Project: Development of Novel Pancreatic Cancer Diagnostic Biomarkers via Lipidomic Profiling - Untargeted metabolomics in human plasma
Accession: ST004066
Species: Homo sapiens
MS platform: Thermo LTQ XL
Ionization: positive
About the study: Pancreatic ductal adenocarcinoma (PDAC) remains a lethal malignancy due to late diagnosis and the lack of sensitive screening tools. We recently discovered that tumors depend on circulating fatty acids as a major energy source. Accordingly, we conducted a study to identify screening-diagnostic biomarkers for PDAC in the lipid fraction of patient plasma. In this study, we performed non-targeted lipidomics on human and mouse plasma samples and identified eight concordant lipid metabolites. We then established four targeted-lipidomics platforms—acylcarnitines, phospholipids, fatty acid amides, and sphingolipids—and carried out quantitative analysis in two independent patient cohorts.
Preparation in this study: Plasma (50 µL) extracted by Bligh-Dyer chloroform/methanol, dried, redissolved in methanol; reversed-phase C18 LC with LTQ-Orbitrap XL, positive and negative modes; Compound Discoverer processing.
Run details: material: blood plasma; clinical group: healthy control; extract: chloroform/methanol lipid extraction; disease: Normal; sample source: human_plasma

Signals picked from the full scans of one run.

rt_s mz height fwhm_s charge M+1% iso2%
4 121.121 3.7e7 58 - - -
48 152.946 3.3e5 15 - - -
52 171.098 3.9e5 19 - - -
57 152.946 3.3e5 4 - - -
61 121.121 4.2e7 6 - - -
65 138.906 1.1e6 2 - - -
65 162.112 3.2e6 3 - - -
65 80.947 1.6e6 5 - - -
65 61.040 1.5e6 2 - - -
66 203.051 5.4e6 11 - - -
66 96.921 8.2e5 2 - - -
66 217.103 1.3e6 8 - - -
67 116.070 1.9e6 12 - - -
68 118.086 2.8e6 15 - - -
68 83.046 7.0e6 12 - - -
68 114.065 1.1e6 12 - - -
69 136.047 1.1e6 6 - - -
70 281.171 2.7e6 18 - - -
70 219.025 2.2e6 12 - - -
70 216.962 1.2e6 3 - - -
71 83.021 1.6e6 8 - - -
71 115.036 9.7e5 11 - - -
73 90.976 3.8e6 13 - - -
74 174.937 1.0e6 7 - - -
74 106.950 1.2e6 11 - - -
75 158.963 3.2e6 12 - - -
75 226.950 2.9e6 11 - - -
75 242.924 1.7e6 9 - - -
76 157.083 2.0e6 18 - - -
79 132.101 6.5e6 17 - - -
79 166.085 2.4e6 16 - - -
80 245.135 2.0e6 3 - - -
81 414.213 1.2e6 7 - - -
83 308.174 7.8e5 2 - - -
86 145.016 1.4e6 92 - - -
86 205.074 1.6e6 92 - - -
89 229.140 4.4e6 5 - - -
89 207.158 4.7e6 5 - - -
89 224.184 2.0e6 4 - - -
91 359.202 2.4e6 5 - - -
91 391.228 1.8e6 5 - - -
92 104.114 1.3e6 147 - - -
96 300.088 1.1e6 4 - - -
97 373.218 9.3e5 3 - - -
98 405.243 1.1e6 4 - - -
102 376.257 3.2e7 9 1 23 2
104 393.284 2.5e7 17 1 22 -
104 398.239 7.5e6 23 1 23 -
105 121.121 4.0e7 158 1 7 -
105 103.111 1.9e7 158 - - -
105 61.064 1.1e7 134 - - -
105 79.075 4.3e6 94 - - -
105 421.315 7.1e5 8 - - -
108 419.259 7.3e5 4 - - -
114 217.142 5.2e5 4 - - -
121 195.035 4.4e5 14 - - -
122 62.068 4.7e5 8 - - -
125 135.101 1.5e6 138 - - -
125 149.116 6.1e5 52 - - -
127 316.247 7.3e5 9 - - -
128 392.253 9.9e5 8 - - -
129 409.279 7.1e5 7 - - -
134 341.054 1.2e6 8 - - -
137 319.072 7.1e6 8 1 18 33
137 199.168 7.0e5 51 - - -
137 195.035 4.7e5 8 - - -
144 157.083 9.2e5 59 - - -
145 244.226 6.8e5 9 - - -
145 249.181 6.7e5 8 - - -
145 191.178 4.9e5 6 - - -
149 185.116 4.2e5 9 - - -
151 219.194 1.1e6 6 - - -
151 236.221 6.4e5 5 - - -
152 241.176 8.0e5 7 - - -
153 245.173 5.5e5 5 - - -
154 62.067 3.9e5 4 - - -
155 195.035 4.2e5 10 - - -
159 235.168 4.3e5 4 - - -
164 274.273 6.6e5 9 - - -
172 313.142 1.4e6 5 - - -
172 259.189 2.0e7 8 1 16 -
172 281.171 7.5e6 7 1 14 -
172 276.215 2.0e6 7 - - -
174 288.288 2.7e6 11 - - -
174 185.116 1.6e6 8 - - -
176 149.022 1.4e6 5 - - -
176 279.158 7.0e6 7 1 17 -
176 301.140 3.2e6 6 - - -
176 205.084 2.2e6 7 - - -
178 205.074 8.6e5 16 - - -
178 145.016 7.8e5 18 - - -
183 200.200 6.7e5 4 - - -
184 393.309 3.4e7 6 1 26 3
184 415.291 2.3e6 6 1 23 -
186 275.082 1.0e6 5 - - -
191 288.288 1.8e6 8 - - -
194 290.283 4.6e6 8 1 19 -
194 273.205 9.0e5 3 - - -
196 199.168 1.6e7 5 1 13 -
196 111.116 3.5e6 5 - - -
196 287.220 1.4e7 5 1 17 -
196 304.247 1.0e7 5 1 17 -
197 309.202 9.1e6 5 1 16 -
200 247.225 2.1e6 5 - - -
200 264.252 1.1e6 4 - - -
200 205.074 5.9e5 14 - - -
200 269.207 1.3e6 4 - - -
203 329.257 1.1e6 4 - - -
203 260.192 6.4e5 33 - - -
203 145.016 4.9e5 8 - - -
206 185.116 3.6e5 13 - - -
209 468.306 2.9e6 5 1 24 -
209 490.288 7.3e5 5 - - -
209 542.321 9.5e5 5 - - -
211 518.321 5.8e5 4 - - -
211 285.241 5.3e5 5 - - -
211 214.215 3.6e5 2 - - -
212 309.202 4.4e5 3 - - -
212 304.246 4.7e5 4 - - -
215 316.319 4.2e5 9 - - -
216 494.321 5.9e6 5 1 25 -
216 516.304 1.2e6 5 - - -
218 299.257 6.7e5 8 - - -
218 195.035 4.8e5 24 - - -
221 228.231 1.4e6 4 - - -
223 568.337 1.2e6 4 1 33 -
224 544.337 3.7e6 5 1 26 -
224 482.322 5.1e5 3 - - -
226 336.324 3.6e5 2 - - -
227 502.290 5.8e5 3 - - -
227 520.337 1.2e7 5 1 26 5
227 200.200 1.3e6 5 - - -
228 542.319 9.2e5 5 - - -
229 478.291 8.1e5 4 - - -
233 316.319 6.7e5 11 - - -
233 315.251 5.0e5 2 - - -
233 281.171 4.4e5 8 - - -
233 195.035 4.0e5 11 - - -
234 275.256 4.7e5 3 - - -
235 546.352 9.6e5 5 - - -
237 62.067 3.3e5 14 - - -
237 518.319 1.6e6 13 1 26 -
239 496.337 4.6e7 5 1 25 4
244 242.246 5.6e5 3 - - -
244 522.353 1.1e7 6 1 28 4
245 289.272 3.4e5 3 - - -
245 480.306 4.9e5 2 - - -
246 544.335 8.6e5 6 - - -
247 372.309 5.3e5 2 - - -
247 260.192 3.5e5 10 - - -
250 480.343 2.8e6 3 - - -
250 214.252 9.1e5 8 - - -
250 256.262 1.0e7 4 1 18 -
251 278.244 1.2e6 3 - - -
253 325.308 2.6e6 13 - - -
253 510.353 2.2e6 5 - - -
253 343.319 1.6e6 13 - - -
253 365.301 9.9e5 9 - - -
255 482.358 3.4e6 3 - - -
255 348.309 7.2e5 9 - - -
255 353.265 1.6e6 14 - - -
256 304.260 1.2e6 2 - - -
256 282.278 5.8e6 4 1 19 -
257 269.225 1.9e6 5 - - -
257 228.231 1.9e7 5 1 17 -
258 303.288 2.1e6 4 - - -
259 346.272 1.2e6 3 - - -
259 508.374 9.0e5 4 - - -
260 348.309 6.6e5 3 - - -
260 281.171 5.5e5 4 - - -
261 230.247 2.0e6 8 - - -
261 242.246 6.5e5 2 - - -
262 283.273 1.8e6 3 - - -
262 379.280 8.0e5 2 - - -
262 374.325 7.5e5 2 - - -
262 135.101 6.1e5 17 - - -
263 546.350 3.1e6 4 1 26 -
264 104.114 6.0e5 18 - - -
265 524.368 9.2e6 7 1 28 5
267 482.321 4.5e5 3 - - -
269 318.314 7.1e5 10 - - -
269 398.324 3.2e5 3 - - -
271 316.319 6.1e5 10 - - -
271 300.288 4.1e5 2 - - -
271 242.247 2.7e6 4 - - -
272 270.278 6.9e6 4 1 19 -
273 292.260 5.3e5 2 - - -
274 334.309 7.7e5 4 - - -
275 281.171 4.3e5 9 - - -
278 284.293 1.1e7 3 1 19 -
278 306.275 9.6e6 3 1 20 -
278 381.296 1.9e6 3 - - -
279 413.264 9.6e6 5 1 24 -
279 391.282 2.3e7 5 1 25 -
279 149.022 1.1e6 4 - - -
279 279.158 9.7e5 2 - - -
281 332.291 9.7e6 3 1 20 -
281 473.315 1.9e6 3 - - -
282 310.309 2.3e7 4 1 21 -
282 371.314 3.7e6 4 - - -
283 376.340 1.0e6 3 - - -
284 312.325 3.0e6 4 - - -
285 256.262 2.8e7 4 1 18 1
285 298.309 4.3e5 2 - - -
286 284.293 4.8e5 3 - - -
289 336.325 2.7e6 4 1 22 -
290 282.277 2.3e5 4 - - -
290 311.304 1.5e6 4 1 20 -
291 199.168 2.6e5 10 - - -
294 325.308 4.8e5 5 - - -
295 230.246 3.8e5 16 - - -
296 324.325 8.0e5 5 - - -
296 371.314 2.5e5 2 - - -
300 270.278 4.0e6 5 1 19 -
301 298.309 1.1e7 4 1 21 -
301 320.291 2.0e6 4 1 19 -
301 157.082 2.8e5 11 - - -
303 281.171 5.4e5 15 - - -
303 282.278 5.3e5 3 - - -
304 135.101 5.0e5 22 - - -
304 419.314 3.5e5 10 - - -
305 312.325 1.0e6 5 - - -
305 424.340 3.7e5 3 - - -
307 360.322 1.1e7 8 1 23 -
307 697.655 9.9e5 6 - - -
308 338.340 4.0e7 6 1 24 2
308 675.673 2.2e6 5 1 46 -
309 435.358 1.6e7 5 1 27 -
309 457.339 2.3e6 7 - - -
309 323.233 1.4e6 5 - - -
309 98.983 9.1e5 3 - - -
313 340.355 5.2e6 4 1 24 -
314 362.337 2.9e6 3 - - -
314 379.316 1.2e6 3 - - -
314 424.340 6.7e5 8 - - -
315 284.293 3.4e7 5 1 20 2
316 195.035 4.2e5 52 - - -
317 368.387 5.4e5 4 - - -
318 230.246 2.7e5 18 - - -
319 298.309 1.9e6 5 1 19 -
322 281.171 5.5e5 34 - - -
325 199.168 1.7e5 8 - - -
325 370.329 2.2e5 5 - - -
328 83.046 2.3e5 13 - - -
330 308.293 6.3e5 4 - - -
330 244.262 3.0e5 22 - - -
331 372.291 4.0e5 11 - - -
331 185.104 2.1e5 11 - - -
332 298.309 3.5e5 4 - - -
332 260.192 3.4e5 48 - - -
334 312.324 6.9e5 5 - - -
334 429.370 6.4e5 5 - - -
335 135.101 5.8e5 59 - - -
335 149.116 2.6e5 15 - - -
336 396.418 1.0e6 7 1 24 -
336 157.083 3.2e5 32 - - -
338 340.355 2.2e6 4 1 21 -
338 209.051 4.2e5 58 - - -
338 362.338 3.9e5 3 - - -
338 326.340 4.6e5 4 - - -
339 366.371 1.6e6 4 1 24 -
339 388.353 3.5e5 3 - - -
340 185.092 2.3e5 9 - - -
342 675.540 2.2e6 5 1 38 9
342 83.046 2.0e5 5 - - -
343 104.114 3.1e5 62 - - -
343 149.116 2.2e5 34 - - -
346 322.309 2.3e5 3 - - -
348 701.556 2.0e6 7 1 43 8
348 312.325 5.1e5 5 - - -
350 396.418 4.7e5 5 - - -
352 185.104 1.7e5 7 - - -
353 185.092 2.0e5 10 - - -
353 199.168 1.9e5 31 - - -
355 442.351 6.0e5 5 1 26 -
355 410.433 1.9e5 4 - - -
355 185.109 1.5e5 10 - - -
356 780.550 2.0e5 4 - - -
357 730.534 1.9e5 5 - - -
359 689.555 8.0e5 5 1 38 -
359 276.215 1.3e5 3 - - -
361 242.283 1.2e5 11 - - -
361 756.550 1.9e5 4 - - -
366 780.550 6.0e5 7 1 45 -
371 424.449 5.5e5 5 1 29 -
371 782.567 1.8e5 4 - - -
372 185.092 1.3e5 3 - - -
373 756.550 3.1e5 6 1 45 -
374 663.450 5.6e5 6 1 44 -
374 400.340 1.4e5 7 - - -
376 703.571 3.1e6 6 1 44 8
376 354.371 1.0e5 3 - - -
381 806.565 5.3e5 6 1 51 14
382 149.116 7.0e4 3 - - -
383 732.549 3.3e5 4 1 39 -
383 729.587 1.1e5 4 - - -
384 431.386 9.9e4 3 - - -
387 782.567 9.9e5 7 1 44 12
391 808.581 1.2e5 7 - - -
391 195.035 6.0e4 5 - - -
394 759.569 5.3e5 9 - - -
396 758.566 1.2e6 9 - - -
396 760.572 1.4e5 8 - - -
400 209.050 1.9e5 13 - - -
400 149.116 9.6e4 9 - - -
400 195.035 1.6e5 11 - - -
401 185.092 1.2e5 6 - - -
402 242.283 4.6e5 9 - - -
403 808.581 1.4e5 7 - - -
404 766.571 1.6e5 6 - - -
405 379.352 1.0e6 8 1 20 -
411 784.581 1.7e6 7 1 48 -
412 810.596 4.2e5 6 1 50 -
412 792.586 3.9e5 4 - - -
412 369.349 4.5e6 3 1 30 -
414 742.570 1.2e6 5 1 44 -
414 452.480 5.4e5 9 - - -
414 61.064 4.1e6 9 - - -
414 115.210 3.5e5 2 - - -
415 768.587 1.6e6 4 1 55 -
415 426.355 5.8e5 8 - - -
415 772.581 2.9e5 2 - - -
417 794.601 3.5e5 3 - - -
418 209.050 1.8e5 5 - - -
420 731.602 2.7e5 6 1 45 -
421 734.566 1.3e5 4 - - -
421 834.597 1.7e5 6 1 47 -
426 760.582 1.1e6 8 1 43 11
431 811.600 2.2e5 8 - - -
432 810.596 4.4e5 8 - - -
440 786.596 7.5e5 9 1 48 13
448 281.171 4.1e5 7 - - -
448 185.097 2.5e5 11 - - -
449 143.045 1.6e5 14 - - -
449 258.278 1.5e6 10 1 17 -
449 83.046 1.6e5 13 - - -
457 812.614 3.6e5 11 1 49 -
462 480.512 9.8e5 6 1 36 -
463 185.103 1.4e5 6 - - -
464 636.554 1.6e5 3 - - -
464 157.083 2.0e5 15 - - -
464 199.168 1.4e5 32 - - -
465 276.215 1.5e5 8 - - -
469 185.109 1.5e5 4 - - -
469 104.114 2.1e5 93 - - -
469 185.092 1.5e5 4 - - -
473 759.633 3.0e5 7 1 52 -
474 143.045 3.2e5 7 - - -
474 115.014 1.6e5 6 - - -
474 185.092 4.4e5 6 - - -
476 157.078 1.7e5 4 - - -
479 83.046 1.5e5 19 - - -
479 421.399 9.5e4 4 - - -
480 788.612 4.8e5 9 1 45 -
485 785.650 1.6e5 18 - - -
491 811.665 3.7e5 12 1 50 -
495 185.109 1.6e5 4 - - -
495 814.629 1.5e5 2 - - -
496 157.083 1.9e5 19 - - -
498 259.281 1.7e5 2 - - -
500 258.278 1.1e6 43 - - -
500 612.553 6.0e5 7 1 39 -
500 195.035 3.3e5 52 - - -
500 391.282 2.7e5 42 - - -
500 313.272 2.2e5 10 - - -
500 279.158 1.8e5 9 - - -
501 259.189 2.5e6 46 1 16 -
502 276.215 2.4e5 25 - - -
503 149.116 1.9e5 25 - - -
504 638.568 4.5e5 14 - - -
505 185.098 2.6e5 4 - - -
505 639.571 1.9e5 4 - - -
505 199.168 1.6e5 6 - - -
507 773.649 2.9e5 8 - - -
514 647.455 8.1e5 9 1 44 -
514 185.092 4.8e5 22 - - -
517 799.664 3.1e5 16 - - -
521 508.542 1.6e6 12 - - -
522 509.545 6.2e5 11 - - -
525 369.349 6.6e5 15 - - -
527 281.171 9.3e5 24 - - -
527 272.293 4.3e5 24 - - -
527 157.082 3.9e5 27 - - -
527 276.215 2.1e5 13 - - -
529 466.495 4.6e5 8 - - -
532 104.114 1.5e5 13 - - -
539 813.681 4.5e5 15 1 50 -
539 787.665 2.9e5 13 1 50 -
544 115.014 2.6e5 21 - - -
544 157.061 2.2e5 14 - - -
547 185.092 7.1e5 21 - - -
547 143.045 5.1e5 21 - - -
551 100.998 1.9e5 14 - - -
551 104.114 1.7e5 9 - - -
552 171.098 1.9e5 28 - - -
556 814.684 1.6e5 7 - - -
562 463.445 5.9e5 11 - - -
562 272.293 2.1e5 27 - - -
563 104.114 1.6e5 3 - - -
571 276.215 2.1e5 19 - - -
